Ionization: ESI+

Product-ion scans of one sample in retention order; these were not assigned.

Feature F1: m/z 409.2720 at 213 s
(121.0708, 28) (138.0267, 22) (161.1005, 22) (163.1082, 22) (191.1499, 79) (193.1213, 22) (201.1122, 41) (205.0869, 33) (215.1248, 90) (219.1499, 378) (220.1480, 33) (234.1585, 26) (237.1606, 556) (238.1627, 143) (255.0927, 26) (271.1046, 26) (288.1192, 26) (330.1602, 25) (371.1863, 23) (389.1882, 31) (391.2229, 29) (392.2009, 24) (393.2270, 29) (407.2028, 113) (407.2414, 106) (409.2683, 999)

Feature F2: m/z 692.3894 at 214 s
(89.0584, 46) (133.0906, 47) (138.0302, 39) (144.0769, 38) (167.0709, 39) (177.1103, 34) (177.1326, 34) (180.0764, 32) (232.1271, 84) (254.1428, 103) (276.1560, 47) (293.1893, 29) (343.1462, 30) (351.2177, 33) (352.2182, 33) (361.1512, 28) (365.1876, 34) (365.2146, 33) (367.2058, 55) (382.1910, 37) (383.1551, 35) (384.1588, 30) (419.2068, 33) (423.2365, 34) (433.2301, 34) (493.1487, 30) (657.2330, 30) (676.2945, 30) (679.3617, 49) (681.3822, 32) (681.8902, 45) (689.3807, 109) (689.9012, 200) (690.3654, 83) (690.4116, 175) (692.3865, 999)

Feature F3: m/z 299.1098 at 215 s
(84.0799, 46) (86.0979, 57) (99.0427, 49) (109.0630, 71) (109.1004, 59) (115.0540, 42) (122.0595, 48) (131.0769, 46) (139.0714, 90) (146.9392, 57) (160.9739, 62) (172.0936, 43) (172.1322, 76) (183.0889, 45) (185.0963, 69) (191.0696, 59) (192.0873, 59) (204.1461, 42) (208.0389, 42) (211.0668, 59) (214.0785, 43) (222.0703, 45) (240.1653, 79) (251.0001, 42) (252.1597, 76) (261.1777, 42) (272.9883, 46) (275.0552, 91) (279.1429, 68) (280.1273, 53) (280.1933, 105) (289.1261, 69) (290.1606, 53) (294.1835, 46) (297.2428, 57) (299.1101, 999)

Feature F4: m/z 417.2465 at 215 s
(106.0839, 94) (120.0238, 38) (129.0676, 36) (145.0634, 133) (158.0271, 47) (167.0690, 45) (168.0759, 38) (173.0605, 253) (187.0763, 67) (190.0640, 47) (202.0623, 37) (205.0838, 207) (206.1161, 35) (225.1415, 35) (240.1124, 48) (245.1092, 57) (251.1229, 37) (260.0387, 38) (265.1002, 74) (293.0703, 69) (301.1949, 40) (303.1358, 34) (315.1078, 39) (323.1274, 44) (330.0980, 32) (336.0930, 43) (352.1227, 38) (383.1512, 149) (399.1800, 42) (401.1554, 62) (407.2330, 33) (415.1531, 42) (415.1898, 130) (415.2831, 41) (415.7423, 36) (417.2428, 999)

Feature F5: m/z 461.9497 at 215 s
(80.0523, 258) (87.0429, 74) (89.0592, 999) (90.0614, 85) (102.0673, 704) (107.0871, 44) (111.0689, 86) (124.0788, 317) (133.0861, 954) (142.0903, 47) (146.0933, 432) (155.0988, 579) (164.1012, 69) (165.0552, 42) (166.0936, 64) (168.1122, 46) (175.0937, 64) (177.1121, 552) (179.1280, 54) (181.0566, 46) (183.0964, 52) (190.1184, 53) (199.1290, 178) (214.1013, 41) (221.1357, 186) (231.0370, 44) (243.1527, 49) (249.0430, 41) (267.1812, 52) (340.2321, 45) (371.2246, 60) (459.1936, 52) (459.2687, 132) (460.2366, 56) (460.2799, 42)

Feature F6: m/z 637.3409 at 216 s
(87.0425, 25) (109.1027, 12) (133.0833, 15) (183.0429, 12) (209.0789, 11) (209.1030, 16) (223.0917, 14) (231.0493, 17) (237.1552, 11) (276.1575, 11) (295.0928, 15) (299.1172, 16) (309.1846, 15) (327.1902, 12) (333.1212, 13) (335.2166, 14) (337.1590, 16) (406.1253, 16) (450.2003, 11) (506.6779, 12) (517.8614, 14) (520.8847, 13) (535.0470, 20) (539.2144, 17) (572.9583, 12) (598.3734, 13) (608.3310, 13) (616.3032, 12) (617.3312, 14) (618.4024, 12) (634.3273, 12) (634.3898, 16) (635.2214, 17) (635.2938, 14) (635.3752, 29) (637.3421, 999)

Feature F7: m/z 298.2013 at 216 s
(85.1008, 22) (95.0845, 37) (99.0418, 22) (109.0648, 27) (112.0401, 22) (123.0503, 23) (128.9585, 22) (135.0770, 36) (137.0567, 35) (154.1252, 64) (155.1019, 30) (161.0968, 25) (165.0594, 22) (168.9967, 25) (170.0749, 24) (172.1302, 68) (182.1519, 22) (183.0943, 23) (191.0694, 29) (193.0519, 26) (193.1255, 27) (194.1531, 27) (199.0643, 35) (201.0814, 33) (211.0580, 33) (213.0572, 58) (222.1258, 37) (222.1524, 39) (244.1330, 22) (252.1642, 35) (255.0661, 31) (277.0319, 25) (278.1560, 23) (279.1557, 32) (280.1887, 58) (298.2029, 999)

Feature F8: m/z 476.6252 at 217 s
(80.0540, 447) (87.0443, 251) (89.0569, 999) (102.0668, 514) (111.0718, 325) (124.0806, 332) (133.0848, 852) (146.0943, 486) (155.0998, 503) (164.1036, 185) (177.1126, 520) (187.1068, 126) (188.1037, 161) (199.1267, 430) (201.1382, 122) (204.1466, 122) (210.0659, 168) (215.1044, 227) (221.1371, 377) (223.1334, 150) (229.0879, 259) (233.0719, 122) (241.1072, 126) (251.0854, 143) (256.0464, 136) (257.0821, 133) (261.0389, 147) (265.1679, 171) (291.1608, 140) (321.1589, 168) (349.1163, 126) (383.1715, 136) (461.2899, 286) (473.2564, 122) (474.2447, 475) (474.7401, 217)

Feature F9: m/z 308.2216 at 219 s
(109.1020, 11) (122.0573, 21) (123.0769, 12) (125.0893, 8) (136.0761, 17) (178.1257, 7) (179.1277, 31) (192.1364, 26) (223.1692, 9) (245.0493, 12) (253.0477, 7) (262.2128, 23) (263.2020, 12) (271.1726, 9) (273.1838, 11) (289.1826, 14) (290.2123, 178) (291.2050, 36) (293.2117, 15) (308.2226, 999)

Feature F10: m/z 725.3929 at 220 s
(125.1079, 11) (167.0821, 8) (167.9924, 8) (178.9814, 8) (194.0851, 9) (215.1266, 17) (247.0973, 9) (261.0576, 8) (297.1513, 9) (303.0493, 8) (303.1858, 11) (323.0983, 12) (327.2080, 9) (355.1717, 8) (357.1279, 10) (357.1725, 10) (359.1946, 7) (362.1713, 8) (371.0214, 8) (395.1931, 8) (399.1395, 10) (427.1394, 7) (447.1679, 10) (467.7028, 9) (537.2881, 10) (538.2909, 15) (577.6335, 7) (622.0117, 8) (683.2295, 10) (711.1886, 8) (721.4340, 8) (722.3517, 9) (722.3799, 8) (722.4487, 12) (723.3722, 16) (725.3914, 999)

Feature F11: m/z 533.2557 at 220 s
(85.0655, 25) (89.0563, 32) (117.0893, 28) (125.0929, 35) (133.0815, 64) (135.0750, 35) (141.0568, 34) (146.0423, 28) (163.0723, 29) (168.0824, 28) (173.1406, 27) (177.1006, 39) (185.0473, 25) (204.0707, 32) (221.1336, 47) (222.0171, 31) (233.1120, 28) (235.0922, 35) (276.1556, 28) (280.0694, 25) (281.1095, 31) (297.1424, 34) (319.1329, 42) (330.1333, 32) (337.0606, 28) (353.1749, 35) (363.1632, 48) (364.1729, 33) (365.1678, 31) (414.2155, 27) (476.2481, 28) (487.5754, 40) (530.2889, 40) (531.2788, 149) (531.6119, 41) (533.2560, 999)

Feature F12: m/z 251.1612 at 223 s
(87.0379, 34) (99.0451, 55) (110.0668, 28) (113.9631, 33) (115.0538, 31) (116.9557, 28) (124.0368, 30) (126.9827, 25) (134.1042, 27) (140.1442, 25) (152.9680, 40) (152.9934, 37) (161.0955, 42) (167.0842, 40) (171.0353, 30) (181.0992, 30) (181.1226, 30) (183.0304, 27) (196.1764, 24) (201.0248, 40) (205.0121, 36) (206.1226, 30) (207.1278, 39) (209.0730, 49) (212.0887, 36) (221.0689, 31) (229.0461, 45) (232.0530, 39) (233.1470, 46) (233.1888, 27) (241.0812, 39) (246.9687, 24) (247.0206, 24) (249.1418, 30) (251.1622, 999)

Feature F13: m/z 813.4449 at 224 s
(133.0833, 14) (133.1132, 5) (199.1432, 5) (216.1392, 8) (225.0699, 5) (247.1393, 6) (282.1698, 5) (404.1319, 5) (439.1890, 5) (465.1898, 6) (501.2361, 5) (625.3455, 18) (626.3428, 5) (792.4679, 6) (795.4246, 8) (809.4420, 8) (809.4950, 16) (810.4945, 14) (811.4205, 8) (811.5130, 8) (813.4455, 999)

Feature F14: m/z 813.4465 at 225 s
(133.0862, 8) (167.0741, 6) (175.0617, 5) (203.0635, 5) (215.1273, 14) (216.1279, 11) (285.1090, 5) (303.1812, 5) (327.1459, 6) (330.2618, 6) (392.1197, 7) (400.1535, 5) (413.1203, 6) (421.1666, 5) (432.9088, 6) (601.3076, 5) (625.3304, 14) (792.4642, 8) (793.3401, 6) (809.4868, 26) (810.4983, 14) (810.9272, 6) (811.4171, 19) (811.4997, 10) (813.4453, 999)

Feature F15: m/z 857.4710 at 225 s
(130.0604, 9) (167.0689, 10) (173.0583, 12) (177.1031, 11) (209.0766, 18) (215.1268, 19) (216.1289, 11) (254.1457, 10) (265.0434, 9) (327.1008, 8) (363.1117, 9) (367.1937, 9) (373.1915, 10) (393.0234, 12) (395.1695, 15) (418.1885, 8) (418.3063, 8) (504.9447, 9) (506.0215, 10) (531.3128, 12) (537.1939, 10) (565.3034, 11) (583.2066, 9) (587.1462, 10) (651.3437, 10) (669.3099, 9) (669.3824, 16) (670.3611, 10) (853.5104, 19) (853.8931, 10) (854.4570, 14) (854.5145, 37) (854.9817, 10) (855.4652, 27) (855.5544, 14) (857.4705, 999)

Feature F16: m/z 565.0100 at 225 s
(80.0523, 119) (89.0582, 639) (102.0667, 212) (124.0785, 417) (131.0681, 132) (133.0846, 999) (134.0854, 163) (136.0478, 124) (142.0930, 233) (144.0746, 155) (146.0926, 230) (155.1008, 305) (166.0907, 212) (167.0686, 186) (177.1133, 919) (187.1088, 116) (199.1220, 318) (201.1118, 246) (221.1401, 479) (241.1075, 140) (243.1533, 207) (265.1444, 186) (285.0832, 199) (287.1435, 199) (299.1303, 129) (335.1845, 189) (355.1447, 122) (440.2545, 129) (484.7582, 153) (509.3126, 124) (545.3044, 186) (562.2900, 352) (562.7889, 158) (562.8278, 122) (563.3037, 800) (563.3503, 254)

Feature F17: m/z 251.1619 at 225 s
(81.0342, 42) (89.0298, 48) (96.0475, 48) (109.0968, 33) (122.0642, 44) (128.9827, 57) (129.0905, 50) (133.0931, 53) (151.0460, 42) (156.0694, 39) (159.0808, 44) (167.0388, 61) (167.1059, 33) (173.0604, 59) (177.0974, 52) (179.9975, 33) (182.9698, 44) (183.0331, 39) (187.0973, 48) (188.0296, 29) (191.0018, 42) (201.8726, 100) (206.1055, 48) (214.0850, 48) (215.1156, 44) (223.0498, 42) (227.1135, 50) (235.0868, 37) (235.1314, 53) (241.0998, 57) (247.0904, 35) (251.1627, 999)

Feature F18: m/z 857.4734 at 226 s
(87.0410, 6) (89.0582, 9) (133.0871, 15) (177.1098, 10) (215.0925, 5) (215.1259, 20) (259.1558, 6) (361.0862, 6) (391.1862, 6) (405.1183, 6) (421.1383, 5) (469.2071, 5) (519.2802, 7) (644.1865, 6) (669.3645, 15) (836.5037, 10) (845.4747, 6) (853.5156, 19) (854.4567, 6) (854.9718, 6) (855.4225, 8) (855.4510, 8) (857.4716, 999)

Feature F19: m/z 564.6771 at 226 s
(75.0312, 99) (80.0533, 198) (87.0411, 99) (89.0569, 264) (124.0767, 370) (125.1057, 104) (133.0865, 999) (134.0834, 104) (146.0919, 368) (151.0919, 101) (155.0972, 299) (177.1129, 565) (178.9989, 104) (193.0900, 99) (199.1253, 213) (201.1156, 302) (208.1390, 107) (221.1396, 320) (243.1578, 140) (251.1595, 134) (258.1571, 124) (263.0948, 96) (265.1417, 96) (287.1495, 96) (311.1487, 109) (319.0789, 99) (333.1589, 99) (335.0787, 109) (348.1060, 107) (371.2346, 96) (531.8009, 129) (555.3110, 162) (561.7917, 119) (562.2927, 484) (562.3367, 142) (562.7994, 198)

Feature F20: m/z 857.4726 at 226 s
(89.0614, 6) (215.1236, 19) (369.1419, 5) (410.1194, 7) (453.2369, 5) (525.2645, 5) (531.2246, 6) (543.6429, 6) (669.3683, 7) (836.4897, 8) (839.3995, 5) (853.4403, 5) (853.5195, 27) (854.5282, 14) (855.4666, 10) (855.5376, 8) (857.4723, 999)

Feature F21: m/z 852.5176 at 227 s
(89.0572, 130) (127.0847, 59) (133.0834, 96) (177.1091, 83) (215.1266, 999) (216.1265, 78) (245.1397, 74) (255.1063, 57) (259.1455, 66) (259.1714, 88) (273.1263, 61) (303.1817, 172) (307.2046, 57) (309.1042, 59) (316.1894, 61) (349.1750, 61) (391.2407, 61) (415.1096, 78) (417.2271, 76) (437.1908, 59) (450.1495, 62) (459.1649, 76) (479.2565, 64) (511.2451, 62) (520.1083, 67) (521.2598, 67) (623.7523, 62) (637.2220, 64) (746.6647, 59) (834.7621, 62) (835.4952, 115) (836.4793, 69) (848.3168, 62) (849.4126, 79) (850.4198, 98) (852.5186, 631)

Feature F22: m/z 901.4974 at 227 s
(89.0574, 8) (133.0832, 7) (172.1083, 6) (215.1286, 18) (293.2218, 7) (404.1790, 6) (437.2540, 6) (504.1797, 5) (591.2269, 5) (623.2216, 5) (701.2359, 5) (713.3953, 20) (897.5523, 43) (898.4687, 10) (898.5461, 22) (899.0283, 5) (899.4815, 12) (899.5540, 9) (901.4991, 999)

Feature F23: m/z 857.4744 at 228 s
(215.1275, 20) (216.1286, 16) (293.1113, 9) (307.1110, 13) (328.1194, 11) (353.0886, 10) (364.1642, 9) (365.1607, 19) (366.1610, 14) (382.1854, 8) (392.1915, 9) (409.0781, 9) (437.2223, 14) (443.2596, 9) (445.0439, 9) (456.2904, 10) (477.2512, 10) (478.2090, 9) (480.2313, 10) (490.1718, 10) (493.1639, 10) (499.1365, 9) (501.2826, 9) (525.2022, 12) (565.2336, 12) (593.6550, 9) (632.3406, 9) (669.3627, 27) (764.2540, 9) (853.4994, 21) (854.3396, 13) (854.4434, 9) (854.5043, 13) (855.4394, 17) (855.5038, 15) (857.4719, 999)

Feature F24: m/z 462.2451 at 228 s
(89.0588, 87) (121.0746, 46) (133.0863, 47) (135.1148, 34) (146.1006, 36) (173.1135, 38) (179.0002, 35) (185.1196, 35) (199.1340, 34) (205.0145, 54) (207.0523, 35) (215.1268, 105) (233.0684, 40) (239.1756, 41) (255.1190, 51) (269.1393, 37) (273.1035, 42) (277.1339, 36) (355.6840, 30) (357.7202, 33) (365.1825, 31) (366.7066, 36) (367.1634, 39) (375.6907, 40) (397.1216, 31) (437.3537, 33) (442.2545, 73) (442.7486, 36) (443.2491, 42) (453.2762, 40) (459.2515, 363) (459.5009, 39) (459.7374, 291) (460.2349, 141) (460.3202, 46) (462.2417, 999)

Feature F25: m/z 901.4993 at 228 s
(133.0846, 8) (203.0706, 6) (215.1263, 14) (489.2270, 6) (577.2275, 10) (713.3932, 11) (880.5109, 12) (897.4730, 8) (897.5471, 43) (898.4102, 7) (898.4703, 8) (898.5538, 13) (899.5342, 5) (899.5640, 6) (901.4999, 999)

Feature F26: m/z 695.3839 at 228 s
(131.0784, 13) (211.0635, 14) (215.1257, 15) (245.0482, 23) (251.0920, 13) (267.0501, 17) (267.0889, 12) (269.1046, 20) (275.0555, 14) (285.0838, 24) (347.1411, 16) (349.1679, 24) (350.1741, 12) (351.2127, 21) (364.1823, 15) (365.1059, 15) (365.1479, 12) (365.1938, 32) (366.1388, 13) (367.1337, 13) (367.1770, 96) (368.1819, 17) (368.2126, 25) (369.2292, 28) (370.2277, 18) (383.1495, 21) (385.1533, 13) (385.1847, 16) (386.2074, 14) (425.1587, 13) (507.2769, 12) (692.3705, 31) (692.4348, 13) (693.3687, 41) (693.4106, 22) (695.3836, 999)

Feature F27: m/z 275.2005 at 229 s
(83.0494, 107) (91.0543, 183) (97.1088, 131) (105.0664, 93) (106.0749, 83) (121.1052, 162) (131.0871, 107) (139.0392, 83) (143.0840, 96) (146.0691, 90) (147.1169, 96) (152.0664, 83) (154.0848, 107) (158.0030, 121) (173.1274, 103) (174.0615, 100) (176.9731, 114) (177.1602, 90) (178.1176, 90) (181.0832, 90) (187.0059, 124) (195.0115, 96) (197.1496, 86) (211.0684, 96) (213.0529, 90) (217.1600, 83) (230.1892, 100) (235.0208, 145) (235.0479, 96) (235.0939, 124) (237.0737, 83) (239.0331, 134) (255.1717, 79) (260.0150, 107) (263.1245, 100) (275.2013, 999)

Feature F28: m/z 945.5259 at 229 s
(89.0582, 6) (133.0904, 11) (134.0876, 7) (177.1117, 11) (207.0538, 5) (215.1232, 10) (305.1052, 6) (386.2032, 6) (424.3115, 6) (469.0572, 6) (757.4203, 8) (783.2383, 5) (924.5568, 13) (941.5683, 33) (941.6881, 6) (942.4993, 13) (942.5688, 9) (943.4889, 9) (943.5445, 10) (945.5250, 999)

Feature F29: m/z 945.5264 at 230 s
(133.0870, 10) (134.0929, 11) (167.0688, 5) (215.1273, 9) (216.1302, 9) (217.9367, 6) (233.0642, 6) (325.1001, 5) (436.2682, 9) (499.2245, 5) (501.1862, 5) (503.6553, 6) (511.1055, 9) (547.1889, 6) (617.2021, 5) (617.3159, 5) (637.2198, 5) (666.7786, 5) (711.3036, 5) (757.4286, 5) (781.8333, 5) (859.4886, 5) (883.4930, 6) (906.2748, 5) (924.5513, 12) (925.5555, 6) (940.5677, 8) (941.5869, 45) (942.3589, 6) (942.4756, 7) (942.5764, 23) (943.5711, 15) (945.5260, 999)

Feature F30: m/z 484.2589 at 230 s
(89.0585, 93) (121.0772, 41) (133.0875, 78) (149.0593, 26) (153.0921, 28) (155.0984, 32) (171.1060, 29) (177.1109, 44) (189.1153, 66) (199.1362, 20) (207.0564, 19) (215.1269, 125) (216.1302, 29) (229.0738, 23) (229.1410, 26) (265.1653, 29) (271.0604, 23) (273.1719, 27) (281.0414, 21) (325.1648, 24) (341.1404, 19) (347.2065, 19) (349.1949, 22) (367.1982, 24) (371.2259, 21) (396.1938, 19) (463.2291, 25) (464.2609, 156) (464.7639, 58) (465.3293, 19) (467.2692, 20) (481.2466, 249) (481.7501, 258) (482.2535, 80) (484.2578, 999)

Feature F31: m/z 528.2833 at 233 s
(89.0584, 144) (97.0990, 33) (119.0830, 27) (121.0754, 30) (125.0942, 28) (168.1163, 27) (189.0786, 38) (189.1107, 35) (211.1132, 37) (215.1289, 181) (216.1313, 41) (229.1453, 39) (233.0685, 25) (245.0763, 30) (259.1519, 30) (265.1480, 35) (286.1400, 30) (303.1845, 36) (305.1600, 31) (317.1946, 29) (343.1699, 31) (352.1709, 30) (362.1898, 25) (407.2618, 26) (445.1781, 29) (493.2607, 33) (508.2964, 83) (508.7897, 82) (509.3033, 46) (517.2836, 38) (517.7922, 49) (525.2755, 258) (525.7769, 180) (526.2714, 144) (526.7363, 25) (528.2844, 999)

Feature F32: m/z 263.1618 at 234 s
(105.0676, 64) (123.0811, 50) (127.0720, 36) (133.0981, 50) (134.0591, 59) (135.1186, 36) (136.0770, 45) (144.1090, 39) (159.1124, 50) (163.0944, 52) (168.0498, 54) (170.0701, 45) (170.9760, 43) (180.0173, 79) (183.0856, 52) (188.0653, 48) (200.1424, 52) (201.0246, 57) (209.1479, 39) (217.0809, 50) (222.1379, 43) (231.0541, 43) (235.0954, 41) (236.0117, 52) (236.0648, 64) (241.0901, 45) (242.0384, 39) (242.0632, 45) (245.1515, 39) (246.0526, 43) (247.0575, 57) (255.0874, 57) (257.0917, 41) (259.0986, 41) (263.1616, 999)

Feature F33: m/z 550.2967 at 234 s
(89.0576, 28) (99.0427, 13) (133.0854, 37) (177.1095, 26) (189.0439, 14) (189.1131, 20) (197.1172, 12) (207.0988, 15) (215.1260, 156) (216.1288, 20) (255.1188, 12) (259.1392, 13) (293.0710, 14) (293.2154, 13) (317.1800, 18) (326.1132, 17) (335.1215, 14) (359.1349, 14) (376.2072, 15) (391.2371, 12) (409.2049, 11) (442.2471, 14) (462.2406, 29) (493.2650, 12) (508.2862, 17) (530.3007, 119) (530.8093, 57) (531.3002, 20) (539.2933, 24) (539.8096, 14) (547.2931, 276) (547.7877, 129) (548.2448, 20) (548.2946, 121) (548.7869, 19) (550.2958, 999)

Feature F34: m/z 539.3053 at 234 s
(89.0583, 192) (113.0610, 88) (121.0762, 105) (125.0968, 112) (127.1104, 103) (133.0842, 330) (177.1109, 155) (189.1134, 115) (199.1334, 220) (215.1273, 999) (216.1195, 74) (229.1409, 74) (233.1366, 81) (251.1461, 74) (259.1507, 149) (303.1825, 115) (317.1770, 115) (367.1628, 100) (376.2150, 78) (389.7206, 75) (437.2318, 74) (442.2509, 235) (486.2769, 106) (519.2922, 89) (519.8070, 181) (527.8243, 143) (530.3011, 970) (530.8027, 761) (531.3010, 209) (531.8071, 109) (536.2913, 237) (536.3437, 111) (536.7675, 115) (537.2957, 418) (537.3376, 333) (537.7878, 77)

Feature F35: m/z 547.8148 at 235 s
(89.0563, 221) (125.0956, 188) (133.0927, 90) (177.1118, 90) (189.0439, 129) (189.1089, 123) (197.1116, 174) (199.1340, 108) (215.1275, 999) (216.1378, 243) (222.1437, 108) (231.0731, 92) (233.0699, 96) (259.1573, 121) (267.0616, 98) (277.0956, 161) (308.1474, 90) (329.1385, 80) (333.1728, 82) (376.2008, 80) (393.2125, 86) (403.1394, 86) (437.2352, 96) (462.7442, 135) (508.2855, 153) (526.9974, 94) (530.2960, 411) (530.8015, 264) (531.3140, 139) (531.7960, 129) (539.3027, 143) (545.2841, 147) (545.3244, 229) (546.2949, 206)

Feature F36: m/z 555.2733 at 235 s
(89.0587, 349) (123.0729, 138) (133.0850, 313) (135.1149, 166) (139.0787, 115) (154.1238, 112) (175.0957, 155) (177.1116, 117) (183.0634, 150) (205.0107, 133) (215.1270, 999) (221.1399, 107) (225.0762, 117) (249.0406, 306) (253.1485, 125) (261.1232, 107) (267.1056, 112) (271.1485, 110) (303.1847, 105) (315.1622, 110) (365.1233, 122) (365.1698, 105) (370.6681, 143) (385.1314, 107) (401.1314, 112) (419.1404, 199) (448.2191, 110) (471.2083, 105) (535.2078, 153) (540.0145, 110) (551.8032, 115) (552.2034, 120) (552.3262, 232) (553.2767, 415) (553.3370, 206) (555.2762, 851)

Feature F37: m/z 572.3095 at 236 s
(89.0568, 38) (133.0863, 47) (145.0876, 17) (177.1163, 29) (189.1131, 18) (197.1161, 15) (209.1271, 16) (215.1273, 193) (216.1320, 34) (229.1481, 32) (233.0764, 25) (251.0805, 16) (277.0925, 24) (303.1803, 20) (347.1909, 15) (365.1537, 20) (433.2419, 31) (449.2706, 15) (464.2592, 28) (476.2769, 23) (477.2601, 19) (481.2667, 16) (484.2480, 15) (508.2876, 37) (508.7773, 19) (537.2944, 20) (552.3123, 108) (552.8145, 110) (553.3214, 18) (561.3228, 28) (561.7988, 16) (569.3030, 165) (569.8029, 210) (570.3206, 85) (570.7999, 46) (572.3087, 999)

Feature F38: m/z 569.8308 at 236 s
(87.0425, 75) (89.0588, 86) (133.0842, 146) (145.0869, 74) (149.0943, 88) (159.0942, 78) (175.0971, 81) (197.1157, 67) (215.1273, 999) (216.1306, 75) (229.1453, 91) (303.1920, 85) (317.1851, 92) (341.1436, 74) (365.1313, 92) (393.2231, 72) (401.1750, 85) (408.1783, 74) (431.2258, 67) (434.2502, 74) (438.2422, 66) (484.2539, 77) (530.8016, 83) (552.3042, 208) (552.8124, 200) (552.8737, 69) (553.3230, 132) (561.8203, 81) (562.8182, 83) (567.2767, 260) (567.3294, 110) (567.7601, 97) (568.2878, 111) (568.3208, 127)

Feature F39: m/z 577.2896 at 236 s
(82.0722, 129) (89.0596, 554) (101.0583, 169) (123.0807, 126) (125.0916, 183) (133.0874, 567) (135.0788, 133) (177.1125, 189) (183.1043, 173) (186.9976, 129) (195.1039, 169) (199.1460, 139) (203.0619, 163) (210.0868, 139) (215.1273, 435) (259.1583, 126) (263.1038, 133) (283.1076, 139) (293.0843, 136) (301.0624, 139) (337.1154, 126) (339.1851, 139) (387.1616, 126) (440.2349, 126) (461.7151, 146) (465.2763, 166) (513.1957, 133) (539.2714, 126) (557.2525, 133) (559.1596, 133) (560.2997, 196) (563.3499, 136) (573.8162, 186) (574.2416, 169) (574.4130, 136) (575.3090, 999)

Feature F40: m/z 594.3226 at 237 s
(89.0595, 29) (133.0842, 23) (177.1121, 21) (197.1161, 17) (215.1290, 111) (216.1300, 27) (223.0399, 16) (259.1572, 17) (277.0927, 18) (279.1494, 15) (303.1190, 22) (303.1786, 14) (379.1203, 22) (424.1896, 15) (435.2630, 15) (464.2582, 15) (481.2669, 15) (483.2269, 15) (569.3227, 15) (574.2865, 17) (574.3302, 61) (574.8262, 76) (575.3275, 33) (583.3355, 35) (583.8346, 16) (591.3262, 352) (591.8134, 101) (592.3276, 155) (592.8083, 22) (594.3220, 999)
